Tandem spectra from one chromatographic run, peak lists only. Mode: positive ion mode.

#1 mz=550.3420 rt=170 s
89.0572:259 103.0368:380 123.1184:192 131.0681:334 133.0867:594 177.1095:234 185.9477:163 235.1196:209 251.1591:150 329.1469:155 351.1823:171 371.2202:163 459.2784:318 495.2366:242 524.0959:155 531.2673:343 548.2903:999 550.3473:995

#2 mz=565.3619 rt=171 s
87.0431:40 89.0592:522 131.0706:31 133.0853:626 134.0864:24 175.0945:33 177.1120:281 178.1144:29 221.1370:73 265.1615:24 309.1885:35 353.2149:26 503.3068:33 547.3322:999 548.3347:271 549.3396:64 565.3612:433

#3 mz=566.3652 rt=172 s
87.0437:24 89.0592:347 133.0854:398 177.1115:141 221.1367:43 265.1647:25 309.1901:21 547.3321:659 548.3341:169 549.3374:40 564.3591:999 566.3654:56

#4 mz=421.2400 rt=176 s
113.1041:73 133.0813:147 166.0865:99 177.0583:71 179.1477:59 206.0404:65 216.8898:90 318.1684:76 336.9146:65 344.1479:62 362.2153:85 371.2386:76 374.2222:99 383.7129:93 384.1958:96 413.6866:71 419.2137:285 421.2389:999

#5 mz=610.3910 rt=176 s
87.0433:36 89.0592:278 131.0701:21 133.0855:281 134.0888:26 177.1120:127 221.1385:28 591.3585:435 592.3621:121 593.3639:26 608.3854:999 610.3909:67

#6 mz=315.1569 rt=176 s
89.0589:53 145.0172:20 163.0263:17 166.0885:27 174.0722:21 177.1103:29 181.0410:17 189.0450:28 207.0527:30 233.0701:15 240.1061:19 251.0800:84 259.0854:14 271.1277:35 277.0952:30 293.1451:117 307.1733:14 315.1561:999

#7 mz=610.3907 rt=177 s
87.0432:32 89.0591:254 133.0857:282 177.1115:109 221.1380:33 591.3591:459 592.3629:103 593.3631:34 608.3850:999 610.3903:58

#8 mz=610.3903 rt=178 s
89.0590:318 131.0700:32 133.0854:268 134.0864:24 177.1118:122 221.1365:30 591.3585:404 592.3622:132 593.3605:27 608.3856:999 610.3912:68

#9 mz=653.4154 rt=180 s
87.0413:47 89.0591:625 117.0897:28 131.0693:43 133.0850:558 134.0862:26 175.0963:26 177.1118:206 221.1396:71 265.1675:35 309.1880:33 353.2192:26 485.2943:24 591.3494:31 635.3844:999 636.3888:335 637.3912:68 653.4152:885

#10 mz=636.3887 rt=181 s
87.0427:127 89.0588:806 90.0625:50 131.0692:64 133.0853:999 134.0888:84 177.1113:604 178.1137:52 221.1389:156 265.1657:135 309.1894:76 327.1995:48 353.2169:78 397.2428:72 441.2699:50 459.2796:47 591.3578:73 636.3886:453

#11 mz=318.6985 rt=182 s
80.0546:131 87.0423:36 89.0592:999 90.0610:34 102.0665:275 115.0733:36 124.0806:189 131.0697:31 133.0856:693 134.0902:54 146.0938:86 155.0986:241 164.1033:43 177.1117:397 199.1248:47 221.1389:94 239.1455:29 296.1797:28

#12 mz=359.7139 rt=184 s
89.0592:999 133.0846:801 144.0779:413 166.0905:537 175.0928:109 177.1106:242 178.1163:94 188.1042:511 189.0440:81 210.1166:105 232.1326:225 251.0789:101 254.1432:151 277.0958:147 283.1695:86 337.1747:66 351.1994:438 351.7070:95

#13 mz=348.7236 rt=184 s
80.0528:93 87.0460:64 89.0593:999 102.0676:160 111.0722:50 124.0810:96 133.0851:993 134.0889:65 144.0773:207 155.1014:128 166.0889:259 177.1124:427 188.1028:160 199.1271:107 221.1363:209 265.1676:72 340.2100:94 347.1712:64

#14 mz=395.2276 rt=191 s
80.0544:83 89.0590:999 90.0641:91 102.0672:79 124.0801:63 133.0853:674 144.0771:224 146.0938:69 155.0980:71 166.0902:269 175.0945:105 177.1114:330 188.1025:305 199.1219:125 210.1153:138 221.1389:182 232.1259:62 283.1722:55

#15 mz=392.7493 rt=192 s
80.0524:47 89.0590:866 90.0635:55 102.0670:67 124.0793:136 133.0857:999 144.0791:86 155.0976:126 166.0902:186 175.0968:39 177.1116:546 188.1031:102 199.1256:204 221.1366:218 243.1507:108 265.1634:90 283.1784:43 384.2371:151

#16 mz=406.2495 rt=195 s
80.0539:125 87.0432:39 89.0591:819 90.0623:49 102.0670:224 111.0731:51 124.0813:166 131.0677:33 133.0851:999 146.0938:76 155.0983:393 175.0965:47 177.1111:464 199.1245:121 221.1379:139 243.1520:56 265.1624:32 406.2531:50

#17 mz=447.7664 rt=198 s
87.0429:137 89.0590:999 133.0853:981 144.0783:311 166.0899:323 177.1113:616 188.1019:337 199.1219:80 210.1173:166 221.1386:364 232.1294:194 243.1518:116 254.1449:138 276.1568:111 428.2660:136 437.2719:142 439.2523:429 439.7590:282

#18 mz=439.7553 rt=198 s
80.0524:94 89.0592:999 90.0623:113 133.0858:812 134.0900:107 144.0770:247 155.0993:185 166.0897:523 175.0955:75 177.1117:515 178.1212:93 188.1031:414 199.1227:118 210.1141:173 221.1385:180 232.1293:122 254.1433:107 435.2223:62

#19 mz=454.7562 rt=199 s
87.0427:146 89.0606:871 103.0385:999 133.0837:787 144.0789:223 155.0995:238 166.0921:465 175.0960:157 217.1034:198 221.1386:161 239.1219:198 243.1558:172 250.1365:161 305.1681:146 436.0015:157 446.2538:490 446.7582:315 453.1711:223

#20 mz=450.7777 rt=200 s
80.0536:92 87.0426:95 89.0594:727 102.0676:110 107.0692:41 124.0804:148 133.0849:999 134.0870:89 146.0928:79 155.0987:272 164.1062:50 175.0959:52 177.1119:521 199.1264:195 221.1395:74 243.1493:77 265.1622:51 283.1736:43

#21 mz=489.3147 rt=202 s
89.0591:999 133.0853:966 144.0764:139 166.0885:251 177.1125:580 188.1054:332 210.1165:179 221.1409:281 232.1271:190 243.1519:132 254.1452:228 265.1635:133 276.1571:102 472.2931:241 480.8033:249 481.3071:169 483.2767:478 483.7785:244

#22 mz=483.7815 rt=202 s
89.0591:999 90.0628:95 102.0670:70 117.0930:61 133.0852:848 134.0889:110 144.0766:257 155.0984:159 166.0893:370 177.1125:432 178.1161:82 188.1031:278 199.1278:131 210.1153:154 221.1390:227 232.1285:101 243.1511:71 254.1378:61

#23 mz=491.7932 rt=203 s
87.0451:110 89.0591:999 133.0847:796 144.0764:166 166.0909:239 177.1118:480 188.1018:314 210.1174:310 221.1382:291 232.1289:295 254.1410:166 265.1656:117 276.1574:258 472.2832:117 480.8013:165 483.2812:606 483.7834:406 491.7961:240

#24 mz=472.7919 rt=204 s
89.0593:807 91.0637:48 102.0674:186 103.0405:46 111.0750:41 131.0658:42 133.0847:999 155.1000:186 168.1058:76 175.1004:75 177.1115:659 179.1116:41 190.1218:48 199.1245:118 221.1378:222 243.1531:191 254.1421:44 265.1613:63

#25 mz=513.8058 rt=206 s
87.0418:144 89.0591:629 133.0850:999 144.0773:261 166.0906:231 177.1126:409 188.1019:183 210.1140:278 221.1407:144 232.1292:309 243.1532:96 254.1414:226 265.1655:106 494.8087:81 502.8149:211 503.3177:163 505.2918:804 505.7903:410

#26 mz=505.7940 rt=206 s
89.0595:999 90.0637:59 131.0710:59 133.0856:977 134.0868:72 144.0776:119 155.0995:107 166.0902:122 175.0928:70 177.1108:269 178.1145:113 188.1043:235 210.1176:213 221.1393:195 232.1290:149 243.1520:132 265.1607:60 283.1767:63

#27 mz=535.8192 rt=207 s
89.0588:999 133.0857:899 134.0898:135 144.0773:272 155.0975:147 166.0911:169 177.1121:407 188.1030:207 210.1167:185 221.1359:175 254.1428:183 276.1551:174 516.8150:140 524.8284:341 525.3356:202 527.3044:851 527.8047:349 535.8157:518

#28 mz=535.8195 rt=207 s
87.0452:108 89.0589:811 133.0854:999 144.0776:237 166.0874:187 177.1113:475 188.1054:307 210.1149:383 221.1381:194 232.1276:221 254.1431:216 276.1558:198 298.1689:128 524.8293:229 527.3086:672 527.8051:494 528.3046:121 535.8180:580

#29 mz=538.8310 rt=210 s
80.0538:259 87.0428:123 89.0587:930 102.0679:120 124.0784:57 131.0729:86 133.0847:999 134.0916:66 146.0934:164 155.0996:199 164.1008:53 177.1121:662 199.1267:396 221.1358:311 243.1532:200 309.1914:51 353.2123:47 537.2867:40

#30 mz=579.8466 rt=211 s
89.0594:999 133.0853:772 144.0772:323 177.1124:500 188.1028:169 210.1178:143 232.1305:128 254.1427:186 295.6920:123 298.1638:103 549.3174:96 568.8580:275 569.3600:322 571.3365:825 571.8363:470 572.3406:110 577.8711:156 579.8459:890

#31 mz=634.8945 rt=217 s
87.0425:63 89.0592:792 102.0674:70 133.0846:999 144.0786:129 166.0860:137 175.0997:82 177.1114:668 188.1022:145 221.1394:340 232.1293:96 243.1582:80 265.1694:63 276.1541:64 295.6932:127 317.7091:91 633.3444:398 634.8923:180

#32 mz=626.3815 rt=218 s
87.0439:40 89.0595:245 124.0821:33 133.0856:362 155.0994:43 177.1108:227 199.1252:142 221.1375:126 243.1519:77 265.1639:43 309.1882:29 477.9907:32 541.0122:47 622.0320:55 623.0322:999 623.8702:42 624.0326:194 624.3790:32

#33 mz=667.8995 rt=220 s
87.0442:154 89.0585:999 133.0848:984 177.1118:909 199.1236:189 221.1399:737 243.1547:149 265.1651:221 276.1628:146 309.1885:184 648.3901:141 656.9182:185 657.4086:269 659.3873:230 659.8849:212 665.4196:539 665.9194:262 667.8989:782

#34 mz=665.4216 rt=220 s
80.0551:221 89.0578:999 133.0847:763 144.0775:273 166.0896:405 177.1115:522 188.1021:253 221.1403:474 232.1327:164 235.1158:175 254.1438:152 265.1659:230 320.1890:161 342.1954:161 656.8998:224 657.4098:238 659.3820:388 665.4166:583

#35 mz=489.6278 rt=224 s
89.0591:615 90.0639:75 102.0662:110 131.0698:79 133.0858:999 144.0774:333 155.0995:153 166.0891:431 177.1107:468 188.1056:213 199.1251:135 210.1167:149 219.1231:96 221.1368:228 232.1285:323 243.1485:191 254.1364:76 265.1638:90

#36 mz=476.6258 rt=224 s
80.0553:173 87.0419:73 89.0584:537 102.0677:344 124.0806:323 131.0682:56 133.0849:999 144.0795:56 146.0945:182 155.0986:332 168.1058:96 177.1112:498 188.1035:63 199.1265:168 221.1389:187 243.1486:62 265.1645:59 283.1740:62

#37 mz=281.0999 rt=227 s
96.0885:63 97.0627:63 109.1009:58 149.0256:58 167.0544:74 183.1764:65 195.0661:167 201.1160:60 204.1672:74 211.8934:49 221.0877:42 221.1109:81 245.1464:86 281.0979:999

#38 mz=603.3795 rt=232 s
87.0410:42 89.0612:67 133.0838:124 177.1112:74 197.1146:49 215.1273:999 216.1296:118 217.1323:55 259.1500:124 303.1783:149 347.2058:77 391.2235:60 523.3015:40 567.3416:238 568.3358:45 585.3452:290 586.3491:51 603.3809:204

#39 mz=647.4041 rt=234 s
89.0592:102 115.0751:35 125.0954:47 133.0843:94 177.1100:79 197.1173:88 215.1275:999 216.1304:131 241.1418:41 259.1570:58 303.1794:184 435.2575:49 463.2493:37 611.3593:94 612.3635:44 629.3771:259 644.0128:54 647.4070:260

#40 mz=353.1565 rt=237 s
93.0703:71 101.0616:107 133.1017:129 147.1205:93 153.1185:74 211.1345:66 233.1165:52 239.0890:68 247.1710:68 251.1033:57 277.1052:99 291.1159:49 293.1389:170 335.1692:49 348.0071:52 351.2167:118 351.2505:57 353.1591:999

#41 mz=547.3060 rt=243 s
80.0543:90 87.0419:224 89.0595:413 102.0675:120 124.0794:319 133.0857:755 134.0926:74 144.0753:76 146.0936:116 155.0984:250 166.0885:113 168.1048:81 177.1127:476 190.1205:72 199.1297:213 221.1388:110 309.1971:81 547.3083:999

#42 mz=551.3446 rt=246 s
89.0607:271 133.0880:129 144.0790:193 168.1055:104 177.1122:113 188.1046:67 199.1016:104 199.1335:999 200.1352:123 243.1522:74 257.8232:80 300.1844:110 301.1970:68 534.2477:90 548.2803:123 549.2712:119 549.3370:100 551.3418:155

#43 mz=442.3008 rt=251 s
89.0575:67 125.0531:25 133.0837:61 143.1062:999 144.1129:70 169.0143:28 176.1473:25 177.1064:51 223.0944:21 227.0768:24 248.1118:22 293.1302:22 333.0814:27 353.2157:21 425.2732:259 426.2781:45 440.1924:34 442.2997:151

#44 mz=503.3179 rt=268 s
81.0675:108 117.0664:144 133.0908:111 144.0831:180 154.9364:114 163.0756:104 195.1395:121 207.0818:104 221.1183:111 265.1916:140 385.2152:111 397.7905:134 401.1246:104 411.0611:131 476.1609:144 501.2117:114 501.2686:189 503.3164:999

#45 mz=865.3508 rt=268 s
237.0742:571 287.0547:416 293.1212:392 325.1271:392 328.1891:535 360.0778:416 386.0928:440 403.1513:571 416.2900:464 629.2863:440 699.6424:476 712.2393:440 768.4520:392 809.2130:583 824.7198:476 861.4097:595 862.4055:428 863.4306:999

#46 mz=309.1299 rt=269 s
101.0681:52 106.0734:49 109.0594:65 111.0399:41 125.0990:35 136.8771:39 150.0642:43 151.1062:41 171.1107:37 183.1188:63 227.1307:39 236.1749:90 247.1327:37 249.1085:86 249.1486:45 269.1112:49 278.1315:73 309.1334:999

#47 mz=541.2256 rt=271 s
101.0610:110 133.0864:237 155.0326:113 159.1195:134 183.1384:141 207.1319:113 212.1385:148 215.1264:192 241.1152:175 242.1227:127 266.1637:165 276.1837:144 361.1782:137 391.2365:155 421.1852:172 481.2119:216 539.2072:175 541.2317:999

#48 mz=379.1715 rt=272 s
94.0716:45 106.0825:52 109.0646:42 120.0858:37 121.0978:180 129.0695:36 177.1241:189 179.1389:54 195.1394:55 237.1490:84 241.1475:81 259.1195:42 277.1496:48 279.1175:51 301.1672:85 319.1539:216 321.1635:136 379.1750:999

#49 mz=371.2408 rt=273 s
123.1146:62 159.1181:57 166.0876:57 177.1254:176 202.9566:69 212.9187:112 237.1483:234 297.9890:64 299.1711:66 311.1947:71 319.9872:73 321.1581:60 329.1966:76 339.0034:73 362.3415:76 369.1909:243 369.2221:197 371.2396:999

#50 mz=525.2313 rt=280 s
89.0562:212 133.0812:173 153.0579:104 229.0906:108 237.1252:118 239.1568:176 241.1816:166 248.1467:108 275.1959:131 281.1842:127 291.1875:127 347.1825:114 367.6654:121 447.2635:108 466.2112:147 467.9816:131 523.2907:193 525.2352:999

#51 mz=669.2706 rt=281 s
102.0658:100 142.0768:95 169.1089:141 177.1116:90 287.1460:90 288.1598:92 295.8464:141 332.1773:92 454.2638:92 549.2260:244 558.0107:103 568.5748:100 598.8566:90 609.2380:236 663.7458:100 667.3478:147 667.4145:119 669.2700:999

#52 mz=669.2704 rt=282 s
89.0587:269 133.0839:240 134.0681:103 143.0730:115 146.0930:166 175.1470:106 185.1322:117 221.1374:146 345.1736:106 411.2108:123 413.2349:115 467.2483:126 549.2256:123 560.3588:155 609.2487:180 611.2609:129 667.0835:123 669.2753:999

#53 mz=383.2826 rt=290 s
89.0588:22 171.1376:999 172.1410:127 365.2550:135 366.2520:38

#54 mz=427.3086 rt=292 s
133.0864:34 171.1378:999 172.1414:119 409.2805:141 410.2821:33 427.3080:22

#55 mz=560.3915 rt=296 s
89.0595:49 133.0850:64 171.1376:999 172.1409:103 177.1121:23 541.3583:259 542.3618:73 558.3853:557 560.3908:39

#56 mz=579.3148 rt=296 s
171.1364:60 241.1898:16 261.1324:17 278.1937:16 278.9996:14 308.2935:14 312.1696:24 325.1585:14 330.0654:18 399.2458:15 407.1854:27 483.3006:17 539.8401:17 544.3447:18 576.3345:52 576.8340:16 577.3173:514 579.3146:999

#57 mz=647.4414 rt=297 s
89.0591:71 133.0858:58 171.1373:999 172.1406:101 177.1103:30 303.2168:23 629.4104:198 630.4150:58 647.4397:321

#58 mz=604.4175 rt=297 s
89.0591:55 133.0850:73 171.1377:999 172.1406:127 177.1123:23 463.2502:21 585.3846:162 586.3857:48 602.4109:471 604.4192:33

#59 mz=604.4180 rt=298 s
89.0590:56 133.0850:69 171.1376:999 172.1412:110 177.1127:34 585.3845:175 586.3874:51 602.4106:570 604.4153:43

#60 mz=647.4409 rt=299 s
89.0593:57 133.0856:77 171.1378:999 172.1412:100 177.1118:27 629.4104:112 630.4188:42 647.4407:166

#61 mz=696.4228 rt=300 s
171.1376:24 172.1408:18 551.3052:39 693.4686:15 696.4235:999

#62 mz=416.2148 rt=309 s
91.0511:31 107.0837:28 119.0850:999 120.0879:127 135.0796:160 147.0641:31 281.1390:46 416.2128:40

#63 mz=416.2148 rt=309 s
119.0847:999 120.0883:94 129.0549:31 135.0798:125 136.0833:26 281.1371:21

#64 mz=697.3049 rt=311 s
168.0940:75 169.1561:82 171.1133:121 255.1727:133 343.1342:71 359.1609:69 397.1995:101 423.1672:71 457.2227:84 458.2121:95 517.2485:146 577.2629:112 637.2770:241 638.2910:211 694.4614:80 695.4497:75 695.7907:82 697.3080:999

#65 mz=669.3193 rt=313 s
165.0782:60 205.1089:74 231.0865:52 323.2586:55 337.1541:93 338.1667:76 349.2717:63 357.1481:999 358.1494:215 375.1587:79 489.3419:131 527.2481:54 549.2584:55 571.3271:54 571.3481:63 609.2920:63 667.3770:57 669.3116:180

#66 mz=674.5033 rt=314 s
89.0588:188 131.0706:225 175.1298:211 197.1327:171 197.1589:131 233.1408:127 253.1379:124 268.1681:131 357.1459:325 495.2489:215 595.3971:121 654.3176:134 657.4732:198 657.4890:241 659.4138:114 672.4036:134 672.9568:117 674.5090:999

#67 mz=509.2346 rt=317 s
91.0545:92 147.1206:114 173.1347:114 177.1077:75 185.1518:100 186.8743:83 211.1507:83 234.0560:136 269.2079:103 321.2366:75 329.1708:189 337.2668:80 389.1992:144 391.2024:75 421.1519:89 449.2160:155 507.2129:75 509.2390:999

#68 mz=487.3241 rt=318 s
93.0681:131 121.1031:172 131.0844:151 147.1148:208 147.8213:108 173.1337:167 175.1447:131 187.1461:138 211.1536:142 215.1826:185 250.1847:102 309.2084:197 353.2354:142 421.1349:163 426.1355:215 442.1832:106 485.3053:181 487.3275:999

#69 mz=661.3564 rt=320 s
133.0874:100 177.1105:112 183.1136:86 295.2168:106 303.2045:106 330.2042:88 335.1651:999 336.1695:96 346.2437:84 349.1803:349 353.1730:198 355.1790:106 359.2157:98 367.1901:247 529.3225:84 587.3068:163 603.8340:104 659.4111:149

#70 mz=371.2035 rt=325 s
89.0607:12 133.0998:24 149.1324:13 172.1440:13 173.1426:12 177.1649:16 183.0118:12 191.1691:12 221.1509:13 285.8114:13 328.1992:25 334.1789:15 346.2137:20 347.2173:14 357.4356:17 360.3118:12 369.2395:25 371.2040:999

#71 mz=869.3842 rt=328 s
87.0429:106 131.0844:115 133.0854:130 159.1159:150 199.1313:98 215.1483:91 243.1540:103 245.1898:91 307.2066:194 309.2176:106 453.2551:103 689.3120:123 712.6935:98 809.3544:177 810.3623:157 811.3629:160 866.5438:101 869.3823:999

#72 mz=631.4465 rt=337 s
89.0595:77 133.0849:55 177.1102:35 199.1689:999 200.1721:133 613.4186:114 614.4163:47 631.4440:162

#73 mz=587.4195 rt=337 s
89.0600:69 133.0846:42 155.1416:21 199.1695:999 200.1726:125 569.3886:116 570.3948:52 587.4183:115

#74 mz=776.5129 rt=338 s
103.0362:155 199.1694:964 201.1814:126 221.1309:120 243.1929:126 271.1530:126 289.1612:123 315.6901:145 325.2749:164 419.1742:158 419.1953:145 525.5062:107 611.2808:107 693.4953:155 727.3491:139 757.5322:231 774.4594:149 776.5032:999

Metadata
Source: Homo sapiens
Acquired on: maXis impact HD
This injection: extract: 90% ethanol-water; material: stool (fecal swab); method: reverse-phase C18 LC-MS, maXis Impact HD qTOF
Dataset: American Gut Phase 1 - Metabolomics
